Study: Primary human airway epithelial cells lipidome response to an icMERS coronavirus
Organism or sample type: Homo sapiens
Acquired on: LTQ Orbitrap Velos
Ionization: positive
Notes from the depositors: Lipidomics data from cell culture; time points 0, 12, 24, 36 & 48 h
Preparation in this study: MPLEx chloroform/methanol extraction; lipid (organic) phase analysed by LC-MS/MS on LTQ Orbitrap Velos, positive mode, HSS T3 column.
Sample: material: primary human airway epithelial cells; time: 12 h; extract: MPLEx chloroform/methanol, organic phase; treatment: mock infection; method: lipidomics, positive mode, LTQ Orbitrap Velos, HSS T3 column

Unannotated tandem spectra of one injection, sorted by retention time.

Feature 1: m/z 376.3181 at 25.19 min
**top (over 70%)** 131.0381
**high (30 to 70%)** 113.0339
**mid (10 to 30%)** 83.0576,85.1023,358.3458
**low (up to 10%)** 71.0943,95.1325,97.0870,99.1357,111.0393,125.1513,127.0906,155.0890,191.1680,293.2427,316.1616,341.3490,359.2790

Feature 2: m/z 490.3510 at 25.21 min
**top (over 70%)** 473.4056
**mid (10 to 30%)** 347.2684,472.4303

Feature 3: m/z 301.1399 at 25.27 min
**top (over 70%)** 283.3342
**high (30 to 70%)** 175.2046
**mid (10 to 30%)** 135.1459,149.1687,161.1518,183.0904,189.0984,217.1549,229.2328,231.2885,245.2190,284.3283
**low (up to 10%)** 133.1154,141.1343,173.1715,177.1895,203.2080,213.0937,219.2317,223.1756,226.2269,242.9385,254.9784,260.1068,267.2915,269.2613,282.3195,291.7683

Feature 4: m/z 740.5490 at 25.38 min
**top (over 70%)** 723.5853
**high (30 to 70%)** 309.2593
**mid (10 to 30%)** 722.5212
**low (up to 10%)** 655.2015

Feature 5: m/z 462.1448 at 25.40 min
**top (over 70%)** 341.3039
**high (30 to 70%)** 120.9658,195.0027,342.3075
**mid (10 to 30%)** 123.0799,443.2519,444.2541,444.3829
**low (up to 10%)** 100.1116,109.1014,124.0811,136.0617,146.1293,150.0477,176.9919,209.9082,219.0453,278.0426,341.0139,359.0225,370.1255,381.2994,382.2939,402.3203,427.9252

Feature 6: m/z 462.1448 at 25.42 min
**top (over 70%)** 445.2114
**high (30 to 70%)** 444.5213
**mid (10 to 30%)** 443.4036
**low (up to 10%)** 341.3637,377.2336,427.3815

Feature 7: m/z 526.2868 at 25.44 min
**top (over 70%)** 465.2341,526.2869
**mid (10 to 30%)** 167.9793
**low (up to 10%)** 483.2445

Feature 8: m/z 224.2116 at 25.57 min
**top (over 70%)** 124.1232,152.1727
**high (30 to 70%)** 110.1145,138.1488
**mid (10 to 30%)** 164.1900,167.2034,182.2267,206.2473
**low (up to 10%)** 113.1493,141.0528,165.1747,166.1268,167.9852,188.2232,196.2256,207.2401

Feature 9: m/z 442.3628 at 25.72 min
**top (over 70%)** 357.1974,424.4853,425.3767
**high (30 to 70%)** 379.3962
**mid (10 to 30%)** 256.2923,297.3554,301.2929,354.3107,367.2715,368.3210,382.3957,383.4397,384.2922,385.2425,386.1811,401.2739,407.4064,410.4909
**low (up to 10%)** 99.9421,164.9365,185.0650,255.1681,284.2827,302.2974,323.2972,355.3485,358.2799,369.3430

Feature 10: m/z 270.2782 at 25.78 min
**top (over 70%)** 252.1370
**mid (10 to 30%)** 210.1527,228.0713,234.2706,253.1973
**low (up to 10%)** 69.0861,126.1421,151.1012,154.0945,158.2077,185.0466,207.0154,207.9645,211.2542,212.1518,213.1045,238.2976,242.2623

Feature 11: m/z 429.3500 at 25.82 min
**top (over 70%)** 341.0263
**high (30 to 70%)** 412.3620
**mid (10 to 30%)** 327.2505,370.3348,371.3218,373.3391,411.3517
**low (up to 10%)** 209.0308,219.1906,293.3047,311.3790,312.3164,318.9514,342.0031,359.1024,369.2730,387.2554

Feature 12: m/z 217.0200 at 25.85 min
**top (over 70%)** 157.0723,199.1538
**high (30 to 70%)** 158.0060,198.2163
**mid (10 to 30%)** 173.1985,175.1157,175.9698,200.0889
**low (up to 10%)** 129.0264,132.1632,142.1471,155.0575,156.1801,159.1367,189.0240

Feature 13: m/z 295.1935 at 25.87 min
**top (over 70%)** 238.2365,277.3269
**high (30 to 70%)** 278.3488
**mid (10 to 30%)** 140.1099,151.1934,178.2277,180.2287,193.2030,195.2072,196.2339,207.1764,219.9375,221.2281,235.2668,239.1185,249.2805,259.3088
**low (up to 10%)** 127.0909,135.1196,139.1176,141.1613,155.1946,197.1570,209.2592,211.2586,217.2605,224.2287,253.2023

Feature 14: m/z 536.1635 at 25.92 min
**top (over 70%)** 299.0607
**high (30 to 70%)** 149.0444,281.0502,415.0351
**mid (10 to 30%)** 167.0549,344.9754,359.0272
**low (up to 10%)** 221.0838,223.0629,225.0423,239.0940,341.0165,395.3143

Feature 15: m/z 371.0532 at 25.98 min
**top (over 70%)** 329.0897
**high (30 to 70%)** 353.2769,355.1082
**mid (10 to 30%)** 195.0453,295.0552,311.1672,330.3182
**low (up to 10%)** 147.1374,203.1660,241.1952,245.2118,259.2366,268.3013,269.1250,283.1293,313.2656,315.3030,343.4115,354.3205

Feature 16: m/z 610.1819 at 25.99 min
**top (over 70%)** 355.0693
**mid (10 to 30%)** 149.0446,221.0840,239.0946,281.0506,285.0090,299.0611,415.0359
**low (up to 10%)** 167.0552,344.9762,400.9843,418.9942

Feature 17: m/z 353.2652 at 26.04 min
**top (over 70%)** 353.2667
**high (30 to 70%)** 151.1024,335.3016
**mid (10 to 30%)** 109.0564,123.0885,165.0733,191.2020,193.1691,309.3216,317.2950
**low (up to 10%)** 95.0884,111.0654,125.0552,137.0491,167.1527,179.1339,207.1707,211.2537,233.2751,247.2852,251.2170,265.1407,275.2962,291.3590,293.2765,295.2652,307.2919,336.3531

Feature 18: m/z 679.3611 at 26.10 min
**top (over 70%)** 184.0727
**mid (10 to 30%)** 128.9532,185.0766
**low (up to 10%)** 301.2099

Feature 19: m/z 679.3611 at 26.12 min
**top (over 70%)** 184.0183,661.4897
**high (30 to 70%)** 621.4863,662.5463
**mid (10 to 30%)** 301.3305,349.1619,401.3149,423.2596,567.5125,594.3610,618.4541,619.6356,620.8135,643.6936,647.5492
**low (up to 10%)** 185.0476,491.2318,492.1517,559.2969,573.4268,580.5610,591.4537,595.1833,599.4028,606.6841,622.3350,632.7571,633.4972

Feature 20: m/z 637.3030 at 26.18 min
**top (over 70%)** 581.2413
**high (30 to 70%)** 525.1793
**mid (10 to 30%)** 393.0852,637.3035
**low (up to 10%)** 301.2112,337.0230,469.1154

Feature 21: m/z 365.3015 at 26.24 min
**top (over 70%)** 347.2798
**high (30 to 70%)** 348.3286
**mid (10 to 30%)** 305.2068,307.1188,329.2480
**low (up to 10%)** 95.1340,97.0455,137.1153,139.0451,165.1830,169.1337,193.2205,205.1599,207.1806,215.2417,243.2092,249.2138,253.2234,277.1853,299.3369,309.1545,319.3608,323.2345,337.4085

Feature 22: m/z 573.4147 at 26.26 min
**top (over 70%)** 555.4578
**high (30 to 70%)** 511.2752,513.2223,515.4245,556.4296
**mid (10 to 30%)** 206.9431,242.9399,311.3295,383.2784,453.2044,460.4819,461.3647,475.2404,488.0215,489.1873,499.3119,514.3657,516.2178,517.1587,528.8760,530.1218,531.2996,537.3710,538.5385,543.2351,554.7381
**low (up to 10%)** 353.3473,420.2381

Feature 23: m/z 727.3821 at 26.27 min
**top (over 70%)** 543.3992,613.2668,669.3296
**high (30 to 70%)** 544.4036
**mid (10 to 30%)** 146.9813,369.1792,667.3894
**low (up to 10%)** 188.8631,197.1213,212.0893,289.0905,465.0724,491.8568,500.8661,543.4944,557.2045,628.5375,700.8561,700.9348

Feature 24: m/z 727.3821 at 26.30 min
**top (over 70%)** 669.4377
**high (30 to 70%)** 667.5294
**mid (10 to 30%)** 668.5551
**low (up to 10%)** 543.4740,628.6744,629.6611,641.9476,643.2092,709.5208,710.5171

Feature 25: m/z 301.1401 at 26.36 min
**top (over 70%)** 283.1488
**high (30 to 70%)** 284.3132
**mid (10 to 30%)** 107.1480,135.0669,201.1165,211.1761,241.1142,257.2794,265.2671,267.1112,269.3217,271.3261,271.9639
**low (up to 10%)** 121.1525,123.0928,140.0597,144.1079,149.0984,173.1975,175.1442,177.1077,179.1027,186.2153,213.1879,218.0983,242.2606,247.2613,254.0751

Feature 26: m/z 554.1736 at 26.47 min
**top (over 70%)** 133.0854
**mid (10 to 30%)** 177.1115,327.2029,498.3110
**low (up to 10%)** 97.1014,100.1115,111.1167,117.0905,128.9530,131.0710,239.1467,255.2316,461.8772,537.4362

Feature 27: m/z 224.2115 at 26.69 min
**top (over 70%)** 124.1282,138.1583
**mid (10 to 30%)** 110.0285,113.0970,141.1060,167.1314,206.2450,207.2196
**low (up to 10%)** 112.0948,125.1644,127.1403,153.1458,164.1995,165.1786,166.1090,168.0972,177.0084,178.0526,182.1862

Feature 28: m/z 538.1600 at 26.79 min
**top (over 70%)** 299.0606,301.0578,417.0333,478.8640
**high (30 to 70%)** 149.0444,281.0501,283.0474,300.0616,419.8509
**mid (10 to 30%)** 151.0410,167.0550,282.0504,304.9031,322.9138,346.9723,360.8388,361.0244,415.0350,416.0367,426.3174,453.8565,505.1061
**low (up to 10%)** 150.0433,169.0518,221.0836,223.0637,343.0133,436.8551

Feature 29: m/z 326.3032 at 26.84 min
**top (over 70%)** 267.2674,326.3073
**high (30 to 70%)** 95.0853,109.1008,298.3094
**mid (10 to 30%)** 97.1008,111.1165,123.1163,249.2563
**low (up to 10%)** 125.1307,137.1324,142.0495,151.1475,164.9195,166.1223,172.0749,214.0864,285.0053,296.2939,308.2937

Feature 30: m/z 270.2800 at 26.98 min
**top (over 70%)** 252.2306
**high (30 to 70%)** 210.1765,253.1101
**mid (10 to 30%)** 158.0999,170.1236,207.0435,228.2118,234.2517
**low (up to 10%)** 98.0992,110.0062,138.0166,152.1280,154.1860,166.1245,185.1089,185.8948,196.1140,198.2433,212.2650,213.1633,221.1635,227.1231,229.0937,238.0794,242.2613

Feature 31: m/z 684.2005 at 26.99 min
**top (over 70%)** 359.0273
**high (30 to 70%)** 221.0836,225.0423,341.0168,355.0687,429.0879
**mid (10 to 30%)** 149.0444,239.0944,281.0501,285.0086,299.0600
**low (up to 10%)** 167.0545,209.0087,223.0634,327.2227,400.9854,418.9961,475.0019,569.3969

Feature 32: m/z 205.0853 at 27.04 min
**top (over 70%)** 149.1374
**mid (10 to 30%)** 135.0598,145.0736,146.8820,177.1786,188.1197
**low (up to 10%)** 95.1071,97.0244,109.0856,139.1475,161.0534,164.0353,169.0566,175.0917,187.1212,196.9886

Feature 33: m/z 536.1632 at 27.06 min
**top (over 70%)** 299.0606
**high (30 to 70%)** 149.0444,281.0501,415.0347
**mid (10 to 30%)** 167.0548,344.9753,359.0272
**low (up to 10%)** 221.0836,223.0627,225.0421,239.0943,341.0161

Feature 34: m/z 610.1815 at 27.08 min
**top (over 70%)** 355.0689
**mid (10 to 30%)** 149.0444,221.0837,239.0942,281.0502,285.0087,299.0607
**low (up to 10%)** 167.0549,344.9753,400.9835,415.0352,418.9936

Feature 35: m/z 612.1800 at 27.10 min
**top (over 70%)** 285.0086,357.0665
**high (30 to 70%)** 149.0444,221.0835,239.0941,286.0089,287.0058,299.0607,301.0569,355.0681
**mid (10 to 30%)** 151.0410,167.0549,222.0838,223.0794,241.0916,281.0503,282.0506,283.0476,300.0615,346.9711,356.0692,402.9807,420.9914
**low (up to 10%)** 225.0416,344.9767,417.0326,418.9912,419.9899

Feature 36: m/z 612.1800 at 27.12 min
**top (over 70%)** 357.0754
**high (30 to 70%)** 355.0558,356.0650
**mid (10 to 30%)** 579.2087,595.4109
**low (up to 10%)** 221.0500,223.0470,281.0803,371.1768,373.2238,593.4474,594.4227

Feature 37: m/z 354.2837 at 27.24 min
**top (over 70%)** 103.0495
**high (30 to 70%)** 175.0515,337.2316
**mid (10 to 30%)** 326.3326,336.3316
**low (up to 10%)** 318.2961

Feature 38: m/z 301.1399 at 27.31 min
**top (over 70%)** 283.0607
**high (30 to 70%)** 284.0323
**mid (10 to 30%)** 162.1615,163.1779,191.1555,203.2381,227.1300,241.2371,242.8286,245.2028,256.1574,257.2911,259.1259
**low (up to 10%)** 94.0923,119.0122,123.1155,125.1667,127.1066,143.8363,169.1472,173.1785,211.2574,215.1881,216.0824,244.1900,260.8650,265.0787,272.2943

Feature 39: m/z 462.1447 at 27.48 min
**top (over 70%)** 445.2173
**low (up to 10%)** 389.2156

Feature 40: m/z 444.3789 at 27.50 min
**top (over 70%)** 426.3335
**high (30 to 70%)** 311.2628,427.4280
**mid (10 to 30%)** 323.1790,325.3459,359.1520,360.0744,383.9890,385.0190,385.9897,388.2863,409.0752,428.1553
**low (up to 10%)** 171.0678,183.0332,191.1446,282.2288,312.2606,318.3641,324.1831,328.1780,337.2556,354.3764,372.2180,401.2724,402.9884,413.9220,429.2326

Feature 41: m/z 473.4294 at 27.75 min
**top (over 70%)** 244.1295,455.3607
**high (30 to 70%)** 417.3438,456.3279
**mid (10 to 30%)** 233.2801,237.2263,247.2148,357.2830,385.2492,388.1817,389.2008,397.4601,401.4012,411.0715,414.6601,415.3268,427.3116,429.2331,445.0559
**low (up to 10%)** 198.2207,228.2400,239.0867,291.1767,327.2588,412.7743,416.4607,431.0659,437.3343

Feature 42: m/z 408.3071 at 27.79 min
**top (over 70%)** 221.1525,250.1776,266.1740
**high (30 to 70%)** 249.1693,362.3327
**mid (10 to 30%)** 220.1664,222.1608,390.3462,406.3342
**low (up to 10%)** 248.1891,251.0168,267.1702,294.1275,334.3347,389.4710

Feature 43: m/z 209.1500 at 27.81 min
**top (over 70%)** 191.0823
**high (30 to 70%)** 173.0988
**mid (10 to 30%)** 95.0733,149.0611,163.1035
**low (up to 10%)** 81.0833,107.1092,109.0737,111.0800,125.0598,131.0756,133.0679,147.0861,153.1607,166.0797,167.0161,192.0596

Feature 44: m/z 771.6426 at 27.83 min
**top (over 70%)** 753.5425,771.6342
**high (30 to 70%)** 686.2065,687.2448,708.1226,711.6675,754.4307
**mid (10 to 30%)** 385.0970,386.2008,487.2906,489.2565,501.1894,509.1704,516.2126,535.4125,593.6065,612.7759,673.2589,697.5874,710.8691,712.8611,713.7880,727.6469,733.5009,735.4862,736.4781,755.3156
**low (up to 10%)** 667.7505

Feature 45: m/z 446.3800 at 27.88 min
**top (over 70%)** 430.1433
**high (30 to 70%)** 429.2924
**mid (10 to 30%)** 428.3392
**low (up to 10%)** 245.1996,342.0733,361.2096,386.2108,410.4480,411.2966,431.1360

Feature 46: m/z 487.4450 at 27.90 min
**top (over 70%)** 445.3122
**mid (10 to 30%)** 226.0430,427.2164,469.4263,470.4606
**low (up to 10%)** 102.1057,163.2049,175.1200,181.1674,193.0849,198.1747,228.2817,260.1815,334.2603,443.4696

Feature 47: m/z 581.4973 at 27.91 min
**top (over 70%)** 497.3550
**mid (10 to 30%)** 496.3523
**low (up to 10%)** 440.2906,441.2927,525.1786

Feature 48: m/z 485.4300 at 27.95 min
**top (over 70%)** 100.0724,244.0529,467.4380
**high (30 to 70%)** 173.1324,226.2490,228.2091,298.3455,425.4185
**mid (10 to 30%)** 163.1377,191.2061,198.2512,209.2193,468.3900
**low (up to 10%)** 131.0970,181.2057,184.0877,211.2298,276.3239,283.3202,359.3205,397.1748,422.3708,424.3513,427.2955,429.3764,440.7388,449.3542,451.4732

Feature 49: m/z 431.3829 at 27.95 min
**top (over 70%)** 98.9840
**high (30 to 70%)** 312.2969,361.0256
**mid (10 to 30%)** 149.0443,208.9523,311.2931,343.0144,413.0750,431.3800
**low (up to 10%)** 95.0845,105.0329,109.1013,123.0803,123.1167,151.0412,167.0549,190.1651,193.1457,206.9741,210.9501,227.0398,267.2478,278.8445,410.4863,426.4550

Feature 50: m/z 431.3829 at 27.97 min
**top (over 70%)** 244.1003
**mid (10 to 30%)** 173.1193,209.0901,228.2391,320.8733,343.0685,413.3243
**low (up to 10%)** 131.1080,149.1007,163.1360,191.1899,211.1579,227.1888,245.1378,272.2636,319.0252,342.1473,371.2428,386.3185,414.3252

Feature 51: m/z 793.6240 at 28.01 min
**top (over 70%)** 608.7059,775.6097
**high (30 to 70%)** 695.8125,776.4502
**mid (10 to 30%)** 305.2799,495.4508,565.5251,566.6688,569.5682,629.6730,631.2716,649.8765,652.5855,669.6381,707.7574,709.6968,735.5854,749.2682,756.4561,758.8801,763.4514
**low (up to 10%)** 214.1114,395.3755,430.7446,605.3917,699.6765,711.2719,765.3411
